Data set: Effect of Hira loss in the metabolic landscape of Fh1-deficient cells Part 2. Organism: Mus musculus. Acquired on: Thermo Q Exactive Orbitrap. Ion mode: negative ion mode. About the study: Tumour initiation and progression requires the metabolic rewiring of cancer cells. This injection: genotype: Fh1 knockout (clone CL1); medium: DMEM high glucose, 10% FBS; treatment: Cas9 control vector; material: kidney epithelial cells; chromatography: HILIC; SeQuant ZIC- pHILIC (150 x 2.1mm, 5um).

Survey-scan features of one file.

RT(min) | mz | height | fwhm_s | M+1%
4.75 | 157.123 | 3.5e6 | 248 | -
4.80 | 91.022 | 3.6e6 | 46 | -
4.82 | 131.091 | 2.0e6 | 10 | -
4.84 | 166.054 | 6.5e6 | 14 | -
4.90 | 189.040 | 1.6e6 | 25 | -
4.92 | 192.034 | 1.5e6 | 26 | 7
4.94 | 148.044 | 3.1e7 | 11 | 0
4.94 | 89.025 | 3.3e6 | 39 | -
4.94 | 149.047 | 1.8e6 | 16 | 7
4.94 | 319.077 | 1.2e6 | 15 | 12
4.96 | 169.098 | 2.4e6 | 39 | 9
5.05 | 166.054 | 6.4e6 | 14 | -
5.07 | 101.061 | 9.0e6 | 9 | -
5.07 | 87.045 | 1.8e6 | 132 | -
5.17 | 91.022 | 3.6e6 | 11 | -
5.26 | 429.155 | 1.3e6 | 18 | 27
5.26 | 170.997 | 1.2e6 | 50 | -
5.28 | 203.083 | 1.9e7 | 19 | 13
5.28 | 414.171 | 2.4e6 | 20 | 19
5.36 | 91.022 | 3.5e6 | 10 | -
5.42 | 166.054 | 5.5e6 | 15 | -
5.47 | 101.061 | 9.1e6 | 24 | -
5.47 | 94.981 | 1.3e6 | 47 | -
5.47 | 157.025 | 1.3e6 | 33 | 7
5.55 | 166.054 | 6.3e6 | 8 | -
5.59 | 151.026 | 4.2e6 | 27 | 5
5.68 | 166.054 | 6.6e6 | 10 | -
5.85 | 243.062 | 1.4e6 | 19 | 10
5.85 | 130.087 | 1.2e6 | 9 | -
5.99 | 121.030 | 1.3e6 | 93 | -
6.01 | 101.061 | 9.2e6 | 20 | -
6.01 | 237.125 | 4.7e6 | 48 | 14
6.04 | 94.981 | 1.6e6 | 19 | -
6.06 | 116.072 | 3.2e7 | 23 | 5
6.14 | 101.061 | 9.3e6 | 14 | -
6.14 | 124.122 | 7.0e6 | 24 | -
6.18 | 166.054 | 7.0e6 | 26 | -
6.18 | 93.035 | 2.4e6 | 77 | -
6.20 | 91.022 | 3.6e6 | 43 | -
6.20 | 94.981 | 1.5e6 | 80 | -
6.20 | 129.092 | 1.5e6 | 28 | -
6.37 | 151.061 | 3.2e6 | 20 | 6
6.39 | 166.054 | 6.6e6 | 9 | -
6.54 | 166.054 | 6.5e6 | 10 | -
6.56 | 121.030 | 1.2e6 | 59 | -
6.58 | 101.061 | 9.2e6 | 38 | 6
6.58 | 78.919 | 1.2e6 | 6 | -
6.60 | 114.056 | 5.2e6 | 21 | 5
6.60 | 91.022 | 3.5e6 | 40 | -
6.64 | 135.030 | 3.0e6 | 8 | -
6.73 | 166.054 | 6.4e6 | 6 | -
6.73 | 80.917 | 1.6e6 | 39 | -
6.73 | 78.919 | 1.4e6 | 28 | -
6.75 | 135.030 | 4.0e6 | 84 | 5
6.75 | 89.025 | 1.9e6 | 8 | -
6.85 | 166.054 | 6.4e6 | 13 | -
6.88 | 89.025 | 1.9e6 | 14 | -
6.96 | 129.092 | 1.5e6 | 28 | -
6.98 | 91.022 | 3.3e6 | 18 | -
6.98 | 93.035 | 2.2e6 | 37 | -
7.09 | 134.895 | 1.8e6 | 29 | -
7.11 | 89.025 | 1.9e6 | 8 | -
7.13 | 258.982 | 3.2e6 | 20 | 7
7.15 | 129.092 | 1.3e6 | 35 | -
7.23 | 87.045 | 1.6e6 | 6 | -
7.25 | 128.035 | 1.5e6 | 5 | -
7.31 | 93.035 | 1.9e6 | 32 | -
7.38 | 367.106 | 5.1e6 | 20 | 14
7.38 | 89.025 | 3.0e6 | 16 | -
7.38 | 87.045 | 1.5e6 | 17 | -
7.38 | 366.109 | 1.3e6 | 20 | -
7.42 | 179.056 | 5.1e6 | 25 | 8
7.48 | 89.024 | 2.9e6 | 14 | -
7.48 | 143.108 | 2.4e6 | 48 | -
7.48 | 134.895 | 1.5e6 | 10 | -
7.50 | 215.033 | 1.6e8 | 26 | 6
7.54 | 92.928 | 1.2e6 | 19 | -
7.56 | 238.025 | 1.3e6 | 25 | 13
7.63 | 246.057 | 8.5e6 | 48 | -
7.67 | 89.024 | 2.2e6 | 25 | -
7.69 | 180.067 | 2.5e7 | 26 | 9
7.69 | 169.098 | 2.8e6 | 29 | 10
7.69 | 218.040 | 1.9e6 | 23 | -
7.71 | 96.970 | 1.7e7 | 30 | -
7.71 | 216.043 | 5.2e6 | 21 | -
7.71 | 248.054 | 3.1e6 | 46 | -
7.71 | 92.928 | 1.7e6 | 34 | -
7.79 | 98.967 | 6.3e6 | 36 | -
7.88 | 157.037 | 8.9e6 | 15 | 4
8.09 | 96.970 | 1.9e7 | 5 | -
8.15 | 96.970 | 2.0e7 | 5 | -
8.21 | 217.048 | 5.2e7 | 23 | 7
8.21 | 181.072 | 7.1e6 | 21 | 7
8.30 | 96.970 | 2.0e7 | 8 | -
8.30 | 98.967 | 7.6e6 | 28 | -
8.44 | 96.970 | 2.2e7 | 9 | 1
8.51 | 96.970 | 2.3e7 | 9 | 1
8.51 | 128.035 | 1.6e7 | 38 | 6
8.51 | 117.019 | 6.1e6 | 26 | 5
8.55 | 173.093 | 3.5e6 | 6 | 7
8.55 | 92.928 | 1.7e6 | 8 | -
8.57 | 135.030 | 3.2e6 | 9 | 4
8.57 | 247.040 | 1.2e6 | 9 | 7
8.61 | 167.021 | 8.0e6 | 9 | 7
8.63 | 134.895 | 1.7e6 | 18 | -
8.65 | 91.022 | 3.2e6 | 11 | -
8.65 | 165.041 | 1.7e6 | 23 | 5
8.67 | 101.061 | 8.5e6 | 6 | -
8.67 | 121.030 | 1.4e6 | 21 | -
8.74 | 129.092 | 1.5e6 | 15 | -
8.76 | 94.981 | 1.2e6 | 26 | -
8.86 | 89.024 | 4.5e6 | 54 | -
8.86 | 115.077 | 3.8e6 | 55 | -
8.86 | 143.108 | 3.1e6 | 40 | -
8.90 | 101.024 | 1.2e6 | 4 | -
8.92 | 245.043 | 1.0e7 | 11 | 7
8.92 | 101.061 | 8.9e6 | 4 | -
8.92 | 93.035 | 2.2e6 | 34 | -
8.95 | 87.045 | 1.8e6 | 30 | -
8.97 | 121.030 | 1.3e6 | 7 | -
8.99 | 113.025 | 2.1e6 | 10 | -
9.01 | 71.014 | 1.2e6 | 9 | -
9.07 | 166.054 | 6.6e6 | 36 | -
9.09 | 89.025 | 5.7e6 | 17 | -
9.09 | 359.120 | 4.4e6 | 16 | 12
9.09 | 349.162 | 1.9e6 | 36 | 18
9.09 | 119.035 | 1.8e6 | 15 | 7
9.09 | 87.045 | 1.6e6 | 6 | -
9.09 | 71.014 | 1.4e6 | 5 | -
9.11 | 191.067 | 1.6e6 | 15 | 8
9.13 | 96.970 | 2.3e6 | 5 | -
9.17 | 91.022 | 3.6e6 | 31 | -
9.17 | 87.045 | 1.7e6 | 11 | -
9.17 | 121.030 | 1.3e6 | 24 | -
9.24 | 215.033 | 6.4e7 | 42 | 6
9.24 | 305.045 | 1.5e6 | 51 | -
9.26 | 96.970 | 2.3e6 | 9 | -
9.28 | 259.091 | 2.9e6 | 12 | 10
9.28 | 329.139 | 2.2e6 | 15 | 12
9.28 | 383.101 | 1.7e6 | 16 | 18
9.28 | 242.052 | 1.6e6 | 41 | -
9.28 | 129.092 | 1.5e6 | 62 | -
9.28 | 417.189 | 1.4e6 | 42 | -
9.30 | 298.115 | 9.9e7 | 17 | 11
9.30 | 118.051 | 9.4e7 | 15 | 0
9.30 | 195.051 | 4.9e7 | 15 | 6
9.30 | 89.024 | 6.0e6 | 12 | -
9.30 | 119.054 | 4.4e6 | 15 | 2
9.30 | 170.997 | 1.6e6 | 45 | -
9.32 | 93.035 | 2.5e6 | 26 | -
9.32 | 71.014 | 1.5e6 | 14 | -
9.34 | 131.046 | 1.7e6 | 17 | 7
9.34 | 311.110 | 1.5e6 | 16 | 15
9.34 | 117.019 | 1.5e6 | 10 | -
9.36 | 101.024 | 2.4e6 | 20 | -
9.38 | 366.109 | 2.6e6 | 32 | -
9.40 | 89.025 | 6.9e6 | 6 | 4
9.40 | 277.033 | 1.4e6 | 31 | -
9.42 | 367.106 | 9.9e6 | 32 | 13
9.42 | 113.025 | 3.4e6 | 42 | 6
9.42 | 547.169 | 1.9e6 | 27 | 23
9.42 | 87.009 | 1.2e6 | 25 | -
9.44 | 347.103 | 3.5e6 | 11 | 14
9.44 | 96.970 | 2.4e6 | 14 | -
9.44 | 119.035 | 2.3e6 | 35 | -
9.44 | 71.014 | 2.0e6 | 20 | 5
9.46 | 179.056 | 9.3e6 | 40 | 7
9.46 | 310.115 | 1.4e6 | 7 | 11
9.46 | 143.035 | 1.4e6 | 30 | -
9.48 | 308.099 | 3.6e6 | 11 | 13
9.48 | 161.046 | 2.2e6 | 50 | -
9.50 | 126.003 | 6.1e6 | 5 | -
9.50 | 101.024 | 2.4e6 | 22 | -
9.50 | 87.045 | 1.7e6 | 20 | -
9.53 | 335.096 | 1.4e6 | 15 | 21
9.55 | 143.108 | 3.1e6 | 27 | -
9.57 | 130.051 | 1.7e6 | 16 | 8
9.59 | 304.071 | 1.5e7 | 16 | -
9.61 | 88.040 | 7.1e6 | 4 | -
9.61 | 124.011 | 1.3e6 | 16 | -
9.61 | 499.052 | 1.2e6 | 10 | 15
9.63 | 249.022 | 9.2e6 | 11 | 4
9.63 | 91.022 | 3.7e6 | 6 | -
9.63 | 125.007 | 1.8e6 | 16 | -
9.65 | 124.007 | 2.3e8 | 16 | 0
9.65 | 125.011 | 5.2e6 | 16 | -
9.65 | 305.075 | 1.3e6 | 16 | -
9.67 | 101.061 | 9.0e6 | 63 | -
9.69 | 88.040 | 1.9e7 | 7 | 4
9.69 | 165.019 | 1.3e6 | 21 | -
9.71 | 381.111 | 6.5e6 | 14 | 11
9.71 | 310.126 | 1.3e6 | 12 | 13
9.73 | 130.062 | 5.1e6 | 12 | 4
9.73 | 436.159 | 1.3e6 | 12 | 15
9.75 | 121.030 | 1.6e6 | 21 | -
9.77 | 318.096 | 3.0e7 | 15 | 9
9.77 | 387.166 | 2.5e6 | 10 | 14
9.77 | 242.080 | 1.2e6 | 15 | -
9.79 | 171.006 | 1.9e7 | 15 | 4
9.79 | 88.040 | 1.7e7 | 7 | -
